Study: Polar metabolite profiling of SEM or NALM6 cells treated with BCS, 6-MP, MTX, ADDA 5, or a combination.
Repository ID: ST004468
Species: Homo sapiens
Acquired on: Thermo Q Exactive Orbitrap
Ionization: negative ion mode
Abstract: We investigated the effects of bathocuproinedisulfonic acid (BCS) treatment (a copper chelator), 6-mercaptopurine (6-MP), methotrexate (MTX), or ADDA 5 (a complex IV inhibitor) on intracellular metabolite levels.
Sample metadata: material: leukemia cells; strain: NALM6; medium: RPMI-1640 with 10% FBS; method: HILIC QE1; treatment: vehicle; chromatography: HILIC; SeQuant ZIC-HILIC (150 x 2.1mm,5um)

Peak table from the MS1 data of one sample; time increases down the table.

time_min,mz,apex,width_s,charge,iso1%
2.70,128.035,4.7e6,48,-,-
2.70,121.030,2.7e6,6,1,9
2.70,80.965,2.4e6,29,-,-
2.70,135.030,2.4e6,35,-,-
2.70,129.020,1.5e6,47,-,-
2.70,99.009,8.1e5,100,-,-
2.70,152.971,7.9e5,6,-,-
2.70,126.968,7.8e5,6,-,-
2.70,117.019,7.3e5,29,-,-
2.70,145.014,6.0e5,53,-,-
2.70,111.020,5.3e5,15,-,-
2.72,235.019,6.8e5,10,-,-
2.78,73.017,6.7e6,11,-,-
2.78,115.004,1.3e6,18,-,-
2.78,103.004,1.0e6,11,-,-
2.78,74.025,7.5e5,61,-,-
2.80,397.948,8.4e6,3,-,-
2.80,184.961,4.6e6,5,-,-
2.80,366.970,4.1e6,3,-,-
2.80,136.004,1.6e6,5,-,-
2.80,148.994,1.1e6,8,-,-
2.80,136.060,5.1e5,5,-,-
2.80,222.982,4.9e5,5,-,-
2.86,174.017,9.1e5,11,-,-
2.94,229.959,6.6e6,2,-,-
2.94,121.030,3.8e6,10,-,-
2.94,353.050,2.6e6,5,1,18
2.94,255.233,2.2e6,4,1,14
2.94,381.982,1.8e6,3,-,-
2.94,380.057,1.6e6,8,1,14
2.94,322.981,1.5e6,4,-,-
2.94,226.018,1.3e6,3,1,22
2.94,392.987,1.3e6,11,-,-
2.94,283.265,1.1e6,8,1,22
2.94,272.050,9.3e5,6,-,-
2.94,75.009,8.2e5,24,-,-
2.94,242.176,7.6e5,5,-,-
2.94,462.900,6.7e5,7,-,-
2.96,442.933,2.6e6,2,1,15
2.96,490.882,1.8e6,4,1,17
2.96,426.899,8.1e5,8,-,-
2.99,244.946,5.8e5,11,-,-
3.02,367.971,6.8e6,3,1,13
3.02,245.972,6.7e6,3,-,-
3.02,229.959,6.3e6,4,-,-
3.02,170.010,1.8e6,8,-,-
3.02,276.981,1.2e6,11,-,-
3.02,237.052,1.1e6,10,-,-
3.02,232.964,5.1e5,5,-,-
3.07,78.986,9.6e5,10,-,-
3.07,308.960,5.4e5,8,-,-
3.10,167.989,9.2e6,6,-,-
3.10,182.010,8.4e6,17,1,15
3.10,121.041,7.4e6,6,-,-
3.10,153.007,7.1e6,6,-,-
3.10,155.976,7.0e6,5,-,-
3.10,151.051,4.9e6,6,-,-
3.10,153.993,3.9e6,5,-,-
3.10,625.950,3.8e6,5,-,-
3.10,277.944,3.0e6,3,-,-
3.10,490.954,2.8e6,3,-,-
3.10,492.934,2.4e6,2,-,-
3.10,154.015,2.0e6,18,-,-
3.10,80.965,1.9e6,5,-,-
3.10,364.062,1.8e6,4,-,-
3.10,137.036,1.8e6,14,-,-
3.10,201.982,1.7e6,5,-,-
3.10,168.966,1.7e6,5,-,-
3.10,161.036,1.6e6,8,-,-
3.10,111.009,1.6e6,6,-,-
3.10,133.041,1.3e6,5,-,-
3.10,261.949,1.3e6,4,-,-
3.10,168.013,1.3e6,19,-,-
3.10,163.051,1.3e6,6,-,-
3.10,812.920,1.3e6,8,-,-
3.10,306.967,1.2e6,3,-,-
3.10,338.100,1.2e6,12,-,-
3.10,231.955,1.2e6,3,-,-
3.10,379.007,1.1e6,4,-,-
3.10,183.984,1.1e6,6,-,-
3.10,322.989,1.0e6,4,-,-
3.10,291.950,9.3e5,8,-,-
3.10,87.885,9.1e5,6,-,-
3.10,310.003,9.0e5,3,-,-
3.10,323.982,8.8e5,3,-,-
3.10,370.036,8.5e5,4,-,-
3.10,351.012,8.1e5,4,-,-
3.10,422.997,7.4e5,8,-,-
3.10,177.031,7.4e5,13,-,-
3.10,372.957,7.1e5,4,-,-
3.10,333.043,7.0e5,3,-,-
3.10,150.002,6.8e5,6,-,-
3.10,291.009,5.9e5,5,-,-
3.10,126.020,5.6e5,6,-,-
3.10,169.008,5.3e5,11,-,-
3.10,321.002,5.3e5,5,-,-
3.10,278.014,5.1e5,3,-,-
3.10,340.963,5.0e5,4,-,-
3.10,277.984,4.9e5,3,-,-
3.12,382.948,9.5e6,5,-,-
3.12,289.954,8.5e6,7,-,-
3.12,261.981,7.2e6,5,-,-
3.12,367.971,6.8e6,5,-,-
3.12,291.957,6.0e6,7,-,-
3.12,290.980,4.4e6,6,-,-
3.12,641.945,4.0e6,4,1,31
3.12,416.948,2.8e6,5,-,-
3.12,364.992,1.6e6,6,-,-
3.12,460.961,1.5e6,6,-,-
3.12,335.947,6.4e5,3,-,-
3.12,277.996,2.2e6,5,-,-
3.12,185.987,2.0e6,6,-,-
3.12,322.981,1.2e6,5,-,-
3.12,200.998,1.1e6,5,-,-
3.12,794.938,8.8e5,6,-,-
3.18,216.969,6.4e5,10,-,-
3.18,101.024,5.0e5,8,-,-
3.20,144.959,2.0e6,8,-,-
3.23,150.986,8.1e6,8,-,-
3.26,258.000,8.4e6,5,-,-
3.26,181.992,6.6e6,8,-,-
3.26,395.000,4.8e6,5,-,-
3.26,261.975,4.3e6,6,-,-
3.26,228.979,3.7e6,8,-,-
3.26,167.005,3.7e6,8,-,-
3.26,113.960,3.0e6,8,-,-
3.26,257.960,3.0e6,8,-,-
3.26,108.975,2.9e6,8,-,-
3.26,306.967,2.8e6,8,-,-
3.26,260.969,2.7e6,5,-,-
3.26,120.999,2.6e6,10,-,-
3.26,261.959,2.6e6,3,-,-
3.26,307.003,2.0e6,8,-,-
3.26,364.991,1.9e6,6,-,-
3.26,95.014,1.9e6,8,-,-
3.26,259.964,1.7e6,8,-,-
3.26,351.011,1.6e6,8,-,-
3.26,151.964,1.6e6,6,-,-
3.26,105.021,1.5e6,11,-,-
3.26,155.963,1.4e6,5,-,-
3.26,287.997,1.1e6,9,-,-
3.26,230.962,1.0e6,9,-,-
3.26,242.005,8.4e5,6,-,-
3.26,246.970,8.2e5,8,-,-
3.28,228.013,9.5e6,5,1,16
3.28,641.945,8.4e6,5,1,28
3.28,244.973,8.0e6,5,-,-
3.28,289.954,7.3e6,5,1,18
3.28,230.982,7.1e6,5,-,-
3.28,135.986,6.7e6,8,-,-
3.28,106.996,6.5e6,6,-,-
3.28,186.957,6.0e6,8,-,-
3.28,382.948,5.8e6,5,-,-
3.28,625.950,5.7e6,4,-,-
3.28,277.975,5.1e6,5,-,-
3.28,154.985,4.9e6,8,-,-
3.28,301.012,4.9e6,5,-,-
3.28,185.969,4.8e6,6,-,-
3.28,171.015,4.6e6,6,-,-
3.28,291.957,4.5e6,4,-,-
3.28,290.980,4.2e6,5,-,-
3.28,171.988,4.2e6,8,-,-
3.28,321.985,4.1e6,5,-,-
3.28,162.002,3.8e6,8,-,-
3.28,378.988,3.6e6,5,-,-
3.28,164.018,3.5e6,6,-,-
3.28,335.017,3.5e6,5,-,-
3.28,277.944,3.4e6,5,-,-
3.28,200.956,3.4e6,8,-,-
3.28,261.966,3.4e6,4,-,-
3.28,277.996,3.3e6,5,-,-
3.28,256.974,3.0e6,6,-,-
3.28,207.983,2.8e6,6,-,-
3.28,259.970,2.6e6,6,-,-
3.28,206.990,2.6e6,6,-,-
3.28,98.743,2.5e6,5,-,-
3.28,92.014,2.5e6,6,-,-
3.28,141.955,2.5e6,8,-,-
3.28,234.970,2.4e6,5,-,-
3.28,201.021,2.4e6,6,-,-
3.28,174.002,2.4e6,6,-,-
3.28,98.991,2.4e6,6,-,-
3.28,92.998,2.2e6,6,-,-
3.28,322.981,2.2e6,3,-,-
3.28,208.974,2.1e6,6,-,-
3.28,225.997,2.1e6,8,-,-
3.28,492.933,2.0e6,5,-,-
3.28,236.969,2.0e6,8,-,-
3.28,200.013,2.0e6,5,-,-
3.28,173.007,1.9e6,6,-,-
3.28,128.964,1.8e6,8,-,-
3.28,198.002,1.7e6,6,-,-
3.28,241.975,1.6e6,6,-,-
3.28,168.046,1.6e6,6,-,-
3.28,109.983,1.5e6,6,-,-
3.28,310.978,1.4e6,6,-,-
3.28,94.996,1.4e6,6,-,-
3.28,255.233,1.4e6,3,-,-
3.28,430.929,1.3e6,6,-,-
3.28,460.961,1.2e6,5,-,-
